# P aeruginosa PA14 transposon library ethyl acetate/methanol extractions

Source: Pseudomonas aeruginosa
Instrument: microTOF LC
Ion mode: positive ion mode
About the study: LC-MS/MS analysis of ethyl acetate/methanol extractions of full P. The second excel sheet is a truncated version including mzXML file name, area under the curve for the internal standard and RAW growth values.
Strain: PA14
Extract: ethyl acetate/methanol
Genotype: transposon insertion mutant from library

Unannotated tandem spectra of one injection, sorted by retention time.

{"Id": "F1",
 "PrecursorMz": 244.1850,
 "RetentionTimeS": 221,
 "peaks": [[130.065, 8.4], [146.063, 15.3], [158.061, 9.7], [159.072, 100.0], [160.080, 14.3], [172.080, 66.2], [173.086, 12.4], [184.082, 28.6], [185.083, 22.7], [242.158, 46.8]]}

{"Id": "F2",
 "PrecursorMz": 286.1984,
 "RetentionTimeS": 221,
 "peaks": [[159.073, 88.2], [172.080, 44.1], [175.065, 27.2], [183.071, 25.1], [184.078, 73.3], [198.096, 100.0], [199.094, 29.7], [212.106, 34.9], [240.143, 24.6], [270.193, 73.3]]}

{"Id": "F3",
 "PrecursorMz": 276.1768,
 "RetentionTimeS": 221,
 "peaks": [[146.075, 9.1], [172.083, 10.1], [175.067, 80.8], [177.069, 11.4], [188.073, 14.3], [189.076, 12.0], [202.089, 18.2], [216.105, 15.6], [258.148, 12.2], [274.185, 100.0]]}

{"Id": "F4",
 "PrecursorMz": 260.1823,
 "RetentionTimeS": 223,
 "peaks": [[147.071, 16.8], [158.065, 24.2], [159.072, 90.5], [160.075, 19.7], [162.058, 20.6], [172.080, 32.9], [175.066, 100.0], [176.072, 25.1], [186.092, 46.6], [188.075, 35.0]]}

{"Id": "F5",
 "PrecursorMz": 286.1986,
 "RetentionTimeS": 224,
 "peaks": [[159.071, 81.7], [172.077, 19.6], [175.069, 24.8], [183.072, 28.3], [184.080, 32.6], [188.073, 16.0], [198.096, 40.4], [199.102, 17.3], [240.140, 19.1], [270.186, 100.0]]}

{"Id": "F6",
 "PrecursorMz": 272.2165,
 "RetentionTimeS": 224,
 "peaks": [[159.071, 100.0], [160.077, 42.5], [168.089, 16.6], [172.080, 62.4], [184.080, 65.7], [185.082, 50.7], [186.092, 36.0], [188.075, 12.4], [199.098, 16.4], [270.189, 93.7]]}

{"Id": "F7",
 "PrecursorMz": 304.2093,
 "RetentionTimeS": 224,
 "peaks": [[159.072, 17.5], [160.083, 10.6], [162.056, 13.1], [176.070, 10.3], [184.076, 14.4], [198.086, 13.6], [216.100, 11.1], [286.185, 100.0], [287.183, 26.4], [302.191, 13.3]]}

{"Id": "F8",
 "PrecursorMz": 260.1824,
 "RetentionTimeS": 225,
 "peaks": [[146.064, 16.9], [147.072, 22.3], [158.063, 24.3], [159.072, 100.0], [162.059, 32.5], [172.081, 36.5], [175.067, 91.3], [176.069, 23.9], [186.093, 61.6], [188.076, 24.5]]}

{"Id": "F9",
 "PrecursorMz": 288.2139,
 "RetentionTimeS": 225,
 "peaks": [[159.072, 64.6], [172.079, 20.5], [175.067, 18.3], [184.079, 30.4], [185.083, 14.3], [198.093, 21.0], [212.110, 11.3], [270.188, 100.0], [271.188, 36.7], [286.183, 34.9]]}

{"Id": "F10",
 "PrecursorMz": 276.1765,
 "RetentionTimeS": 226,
 "peaks": [[159.072, 26.3], [160.075, 20.9], [175.065, 100.0], [176.067, 28.2], [188.078, 23.6], [189.084, 12.2], [202.085, 18.2], [273.211, 20.3], [274.187, 86.2], [276.173, 28.7]]}

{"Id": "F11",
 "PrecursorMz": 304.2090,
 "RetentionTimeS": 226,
 "peaks": [[133.078, 10.8], [160.067, 8.2], [174.054, 10.1], [175.067, 30.2], [184.075, 19.1], [198.087, 9.3], [214.085, 9.5], [249.099, 9.3], [286.182, 100.0], [287.185, 17.5]]}

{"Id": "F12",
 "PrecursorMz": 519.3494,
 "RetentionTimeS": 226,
 "peaks": [[90.997, 3.3], [186.087, 2.6], [198.092, 2.5], [258.151, 14.4], [259.159, 4.6], [260.169, 100.0], [261.170, 14.9], [267.069, 2.5], [289.003, 2.8], [451.966, 2.7]]}

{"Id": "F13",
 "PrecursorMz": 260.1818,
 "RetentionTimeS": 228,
 "peaks": [[147.071, 15.6], [158.062, 14.4], [159.072, 100.0], [160.076, 16.7], [162.059, 19.3], [172.080, 21.5], [175.067, 74.2], [176.072, 13.9], [186.095, 40.9], [188.074, 19.0]]}

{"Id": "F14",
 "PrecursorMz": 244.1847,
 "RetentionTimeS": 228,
 "peaks": [[158.068, 5.1], [159.070, 100.0], [160.073, 23.5], [172.078, 36.8], [173.083, 9.1], [175.067, 23.4], [184.078, 30.5], [185.083, 18.3], [186.062, 6.5], [242.159, 26.3]]}

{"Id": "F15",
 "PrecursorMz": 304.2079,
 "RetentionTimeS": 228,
 "peaks": [[147.068, 18.6], [159.069, 24.8], [174.049, 12.4], [175.069, 21.1], [176.073, 10.4], [184.076, 17.1], [202.090, 13.1], [286.185, 100.0], [287.187, 11.2], [302.180, 12.2]]}

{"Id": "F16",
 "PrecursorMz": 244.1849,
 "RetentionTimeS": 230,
 "peaks": [[159.071, 100.0], [160.074, 31.4], [172.081, 26.3], [173.086, 7.8], [175.067, 5.3], [184.080, 87.3], [185.086, 38.2], [186.090, 10.9], [198.098, 5.4], [242.157, 90.1]]}

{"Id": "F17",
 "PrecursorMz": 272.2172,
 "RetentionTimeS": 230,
 "peaks": [[159.071, 75.8], [160.075, 14.1], [172.078, 34.9], [173.088, 17.6], [175.065, 11.6], [184.082, 54.6], [185.086, 34.4], [186.094, 20.4], [198.093, 8.2], [270.190, 100.0]]}

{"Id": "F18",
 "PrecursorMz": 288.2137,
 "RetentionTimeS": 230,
 "peaks": [[159.071, 61.1], [162.056, 13.0], [172.079, 23.3], [175.064, 46.1], [184.078, 36.2], [185.082, 15.4], [186.086, 21.6], [198.092, 38.6], [270.187, 11.9], [286.185, 100.0]]}

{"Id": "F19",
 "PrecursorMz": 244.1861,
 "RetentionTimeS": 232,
 "peaks": [[130.071, 3.5], [146.064, 2.1], [158.064, 4.3], [159.072, 100.0], [160.075, 14.1], [172.079, 31.7], [173.084, 5.9], [184.080, 3.0], [186.064, 2.2]]}

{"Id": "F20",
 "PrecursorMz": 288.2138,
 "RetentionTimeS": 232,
 "peaks": [[159.070, 67.9], [162.060, 31.9], [175.064, 77.1], [176.072, 32.2], [183.073, 26.2], [184.079, 32.2], [186.085, 32.2], [188.074, 25.1], [198.091, 56.7], [286.184, 100.0]]}

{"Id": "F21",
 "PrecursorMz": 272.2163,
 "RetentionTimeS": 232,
 "peaks": [[159.070, 77.8], [160.077, 26.1], [168.087, 8.8], [172.078, 60.0], [173.083, 9.5], [184.079, 88.3], [185.087, 36.2], [186.093, 23.1], [188.075, 10.1], [270.188, 100.0]]}

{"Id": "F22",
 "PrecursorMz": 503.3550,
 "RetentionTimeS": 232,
 "peaks": [[111.124, 3.2], [135.115, 4.5], [153.130, 5.2], [171.140, 2.5], [242.168, 2.6], [244.173, 100.0], [245.178, 19.2], [260.169, 17.2], [293.059, 3.2], [426.190, 3.4]]}

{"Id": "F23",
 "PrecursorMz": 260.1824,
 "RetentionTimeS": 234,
 "peaks": [[146.063, 14.3], [147.071, 15.3], [158.063, 13.5], [159.071, 65.0], [162.058, 11.9], [172.078, 17.4], [175.066, 100.0], [176.071, 17.5], [186.094, 25.7], [188.075, 19.9]]}

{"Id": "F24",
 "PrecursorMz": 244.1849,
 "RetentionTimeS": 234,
 "peaks": [[130.066, 15.4], [159.071, 100.0], [160.073, 25.5], [172.077, 57.0], [173.088, 31.0], [175.063, 11.1], [184.074, 11.1], [185.084, 11.1], [186.060, 27.0], [242.157, 10.9]]}

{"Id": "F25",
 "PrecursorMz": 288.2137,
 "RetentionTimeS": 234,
 "peaks": [[158.061, 17.1], [159.072, 92.9], [160.073, 16.5], [162.058, 29.6], [172.079, 25.0], [175.067, 47.8], [184.078, 55.8], [186.089, 26.3], [198.095, 42.9], [286.183, 100.0]]}

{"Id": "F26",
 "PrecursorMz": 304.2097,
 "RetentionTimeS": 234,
 "peaks": [[159.071, 15.3], [160.075, 8.2], [162.055, 5.3], [172.082, 4.4], [175.067, 4.8], [176.076, 6.1], [184.073, 7.5], [198.094, 12.4], [286.183, 100.0], [287.186, 11.8]]}

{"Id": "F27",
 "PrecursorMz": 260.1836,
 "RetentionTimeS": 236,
 "peaks": [[146.064, 7.9], [147.071, 8.3], [158.064, 15.0], [159.072, 100.0], [160.075, 14.4], [162.058, 28.6], [172.079, 22.5], [175.067, 53.8], [186.094, 51.3], [188.074, 9.7]]}

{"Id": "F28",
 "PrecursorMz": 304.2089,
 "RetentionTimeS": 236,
 "peaks": [[146.064, 11.6], [147.065, 5.1], [174.054, 4.6], [175.065, 37.1], [176.068, 7.6], [186.065, 3.9], [198.092, 6.3], [201.086, 4.7], [286.183, 100.0], [287.188, 19.7]]}

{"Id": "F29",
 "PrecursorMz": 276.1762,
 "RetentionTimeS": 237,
 "peaks": [[93.057, 8.3], [159.074, 16.7], [175.064, 90.1], [176.070, 9.3], [188.070, 18.5], [201.118, 8.6], [202.089, 29.1], [244.144, 9.7], [273.203, 10.4], [274.184, 100.0]]}

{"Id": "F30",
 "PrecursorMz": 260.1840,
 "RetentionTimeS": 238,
 "peaks": [[147.071, 10.6], [158.064, 19.7], [159.072, 100.0], [160.075, 15.7], [162.058, 33.8], [172.080, 29.5], [175.067, 66.6], [176.070, 12.2], [186.095, 48.8], [188.075, 14.6]]}

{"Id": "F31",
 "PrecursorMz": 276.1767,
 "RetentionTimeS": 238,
 "peaks": [[147.068, 20.7], [159.073, 24.4], [160.048, 17.0], [162.063, 11.3], [175.067, 100.0], [176.073, 15.7], [188.073, 12.2], [202.095, 16.4], [273.202, 16.1], [274.185, 80.0]]}

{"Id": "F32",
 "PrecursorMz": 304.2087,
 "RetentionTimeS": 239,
 "peaks": [[158.060, 19.1], [159.073, 37.6], [174.063, 13.4], [175.068, 30.7], [176.074, 21.0], [186.058, 34.4], [256.168, 11.1], [286.185, 100.0], [287.190, 30.5], [302.169, 13.2]]}

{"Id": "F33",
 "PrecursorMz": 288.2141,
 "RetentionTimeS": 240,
 "peaks": [[159.071, 80.2], [162.061, 20.1], [172.078, 31.2], [175.067, 98.3], [176.072, 21.5], [184.078, 31.6], [186.087, 23.4], [188.076, 25.0], [198.096, 37.4], [286.184, 100.0]]}

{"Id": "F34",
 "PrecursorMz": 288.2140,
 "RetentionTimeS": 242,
 "peaks": [[146.063, 17.6], [147.071, 17.3], [159.071, 100.0], [162.058, 29.9], [172.081, 23.7], [175.067, 62.5], [184.079, 28.3], [188.077, 24.0], [198.093, 29.1], [286.186, 73.0]]}

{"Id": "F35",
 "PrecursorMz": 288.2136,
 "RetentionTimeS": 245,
 "peaks": [[158.063, 16.8], [159.071, 62.8], [160.075, 21.3], [162.058, 25.3], [172.079, 20.1], [175.067, 53.3], [184.080, 20.6], [186.068, 25.2], [188.073, 20.6], [286.184, 100.0]]}

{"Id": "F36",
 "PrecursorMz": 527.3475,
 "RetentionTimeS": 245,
 "peaks": [[211.136, 16.0], [260.172, 18.7], [268.173, 6.8], [270.188, 100.0], [271.191, 13.2], [272.202, 20.0], [354.253, 10.2], [357.198, 11.7], [360.217, 6.4], [381.264, 13.8]]}

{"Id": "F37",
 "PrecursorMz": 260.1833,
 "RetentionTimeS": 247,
 "peaks": [[130.069, 2.1], [133.057, 2.0], [146.064, 16.6], [147.072, 18.9], [148.076, 2.9], [174.059, 2.3], [175.068, 100.0], [176.070, 17.5], [188.075, 24.7], [189.081, 5.1]]}

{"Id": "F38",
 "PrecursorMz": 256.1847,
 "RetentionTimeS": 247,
 "peaks": [[130.066, 11.7], [146.061, 17.3], [147.070, 15.7], [159.072, 31.6], [174.056, 11.7], [175.068, 100.0], [176.070, 11.1], [184.079, 21.7], [186.056, 72.6], [188.076, 22.6]]}

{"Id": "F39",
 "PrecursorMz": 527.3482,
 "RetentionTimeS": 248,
 "peaks": [[211.142, 8.9], [212.131, 7.8], [260.094, 6.6], [270.190, 100.0], [271.191, 23.0], [272.207, 18.4], [310.184, 5.1], [357.191, 13.0], [382.262, 5.6], [398.278, 6.5]]}

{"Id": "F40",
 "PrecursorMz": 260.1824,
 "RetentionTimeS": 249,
 "peaks": [[133.054, 2.0], [146.064, 13.2], [147.072, 16.7], [159.074, 2.3], [162.058, 2.1], [175.067, 100.0], [176.070, 16.1], [186.059, 3.8], [188.074, 20.6], [189.079, 4.8]]}

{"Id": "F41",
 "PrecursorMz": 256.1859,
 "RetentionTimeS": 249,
 "peaks": [[159.071, 36.9], [161.053, 10.3], [172.079, 36.9], [175.066, 41.1], [184.079, 40.8], [185.085, 24.8], [186.060, 100.0], [188.070, 24.3], [200.073, 12.8], [201.082, 10.3]]}

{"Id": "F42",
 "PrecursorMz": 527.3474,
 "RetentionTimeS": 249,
 "peaks": [[184.076, 11.1], [213.182, 13.9], [258.154, 13.9], [268.171, 8.0], [270.187, 100.0], [271.194, 14.5], [296.079, 8.0], [298.199, 9.9], [357.190, 14.5], [381.258, 10.5]]}

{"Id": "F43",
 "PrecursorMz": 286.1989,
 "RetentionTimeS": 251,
 "peaks": [[159.071, 100.0], [162.058, 20.0], [172.080, 26.5], [175.067, 51.4], [183.073, 18.9], [184.079, 44.3], [186.066, 32.6], [188.072, 25.8], [198.096, 57.7], [200.075, 20.2]]}

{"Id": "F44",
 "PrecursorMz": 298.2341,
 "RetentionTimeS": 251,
 "peaks": [[146.063, 13.7], [159.072, 91.7], [172.077, 100.0], [175.056, 17.1], [184.076, 14.6], [186.091, 23.4], [198.110, 15.6], [200.107, 15.6], [214.141, 14.1], [296.208, 25.4]]}

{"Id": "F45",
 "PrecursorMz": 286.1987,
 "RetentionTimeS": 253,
 "peaks": [[146.064, 15.8], [158.064, 25.7], [159.071, 100.0], [162.058, 23.5], [172.078, 33.4], [175.065, 53.2], [183.072, 26.4], [184.079, 56.0], [186.063, 30.6], [198.096, 65.7]]}

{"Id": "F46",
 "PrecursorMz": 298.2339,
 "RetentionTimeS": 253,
 "peaks": [[118.008, 16.2], [159.071, 100.0], [172.080, 92.9], [175.065, 18.1], [183.067, 33.6], [185.080, 22.3], [186.091, 25.7], [198.092, 20.4], [210.094, 15.5], [217.131, 16.2]]}

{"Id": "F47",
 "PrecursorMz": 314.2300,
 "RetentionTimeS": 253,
 "peaks": [[143.908, 52.4], [146.065, 45.1], [149.022, 42.7], [158.065, 78.0], [172.083, 100.0], [175.069, 60.9], [184.079, 84.1], [185.080, 58.5], [188.072, 64.6], [196.079, 57.3]]}

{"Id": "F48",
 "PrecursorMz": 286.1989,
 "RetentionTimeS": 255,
 "peaks": [[159.070, 100.0], [162.060, 30.6], [172.079, 35.8], [175.065, 55.4], [183.070, 16.1], [184.079, 46.2], [185.083, 14.5], [186.069, 29.0], [198.095, 67.2], [199.096, 19.2]]}

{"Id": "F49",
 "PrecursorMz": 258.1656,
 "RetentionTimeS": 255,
 "peaks": [[146.063, 15.8], [147.070, 11.8], [174.062, 4.6], [175.066, 100.0], [176.072, 9.5], [186.058, 93.6], [187.059, 8.2], [188.073, 29.1], [189.079, 6.0], [202.088, 5.5]]}

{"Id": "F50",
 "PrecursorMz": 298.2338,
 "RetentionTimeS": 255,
 "peaks": [[159.071, 72.1], [160.069, 28.6], [161.050, 17.9], [172.076, 100.0], [173.080, 25.4], [175.068, 16.1], [184.077, 24.6], [198.093, 21.1], [210.096, 17.9], [296.204, 21.4]]}

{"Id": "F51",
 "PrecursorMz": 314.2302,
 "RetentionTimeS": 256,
 "peaks": [[145.057, 27.1], [158.059, 33.3], [159.068, 65.9], [160.079, 43.4], [172.082, 100.0], [175.063, 42.6], [183.074, 27.1], [184.076, 80.6], [198.098, 54.3], [283.138, 28.7]]}

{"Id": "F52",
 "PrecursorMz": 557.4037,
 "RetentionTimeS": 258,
 "peaks": [[182.083, 6.4], [188.075, 5.2], [270.191, 87.0], [271.185, 17.3], [272.206, 100.0], [273.207, 6.7], [286.183, 82.8], [287.191, 13.3], [288.200, 39.6], [453.024, 6.3]]}

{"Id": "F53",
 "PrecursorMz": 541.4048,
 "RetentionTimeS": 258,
 "peaks": [[159.069, 2.3], [270.187, 100.0], [271.190, 25.2], [272.205, 65.7], [273.204, 8.7], [285.212, 2.7], [323.802, 2.4], [345.714, 3.8], [358.150, 2.6], [495.194, 2.7]]}

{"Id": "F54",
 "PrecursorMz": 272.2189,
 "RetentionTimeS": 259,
 "peaks": [[159.072, 100.0], [160.076, 12.9], [168.083, 7.9], [172.080, 49.2], [173.084, 10.4], [184.080, 66.5], [185.086, 37.2], [186.091, 14.9], [198.095, 7.0], [270.190, 90.1]]}

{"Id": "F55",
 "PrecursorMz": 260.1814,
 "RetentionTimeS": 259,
 "peaks": [[146.065, 15.8], [147.074, 20.4], [158.066, 7.3], [159.072, 5.9], [175.067, 100.0], [176.070, 20.9], [186.057, 38.3], [188.075, 18.3], [200.075, 6.5], [258.153, 17.3]]}

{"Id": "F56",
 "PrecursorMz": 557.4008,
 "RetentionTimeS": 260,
 "peaks": [[159.076, 8.4], [270.189, 100.0], [271.191, 22.7], [272.203, 88.4], [284.203, 6.9], [286.183, 55.9], [287.179, 14.0], [288.201, 61.4], [289.206, 11.3], [300.185, 5.7]]}

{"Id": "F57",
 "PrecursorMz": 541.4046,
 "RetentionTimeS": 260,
 "peaks": [[159.069, 4.8], [172.067, 2.7], [198.793, 3.3], [244.164, 2.9], [270.190, 100.0], [271.188, 17.4], [272.205, 70.8], [273.207, 7.2], [320.211, 3.2], [357.138, 2.7]]}

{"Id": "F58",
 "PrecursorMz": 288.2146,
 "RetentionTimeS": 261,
 "peaks": [[158.065, 18.2], [159.072, 100.0], [160.075, 18.9], [162.058, 31.1], [172.080, 26.0], [175.068, 42.1], [184.080, 35.2], [186.089, 26.7], [198.095, 40.3], [286.186, 75.5]]}

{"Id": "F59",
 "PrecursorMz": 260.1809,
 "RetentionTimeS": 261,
 "peaks": [[146.062, 12.8], [147.072, 29.9], [159.069, 7.6], [174.056, 12.9], [175.067, 100.0], [176.072, 32.2], [186.058, 34.3], [188.078, 14.0], [189.078, 8.1], [258.153, 17.0]]}

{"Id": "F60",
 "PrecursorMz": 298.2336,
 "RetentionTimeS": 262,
 "peaks": [[146.081, 10.1], [159.069, 100.0], [160.077, 35.3], [162.058, 13.8], [172.080, 78.7], [173.082, 16.7], [174.083, 9.0], [176.070, 9.9], [198.098, 10.7], [296.203, 25.9]]}
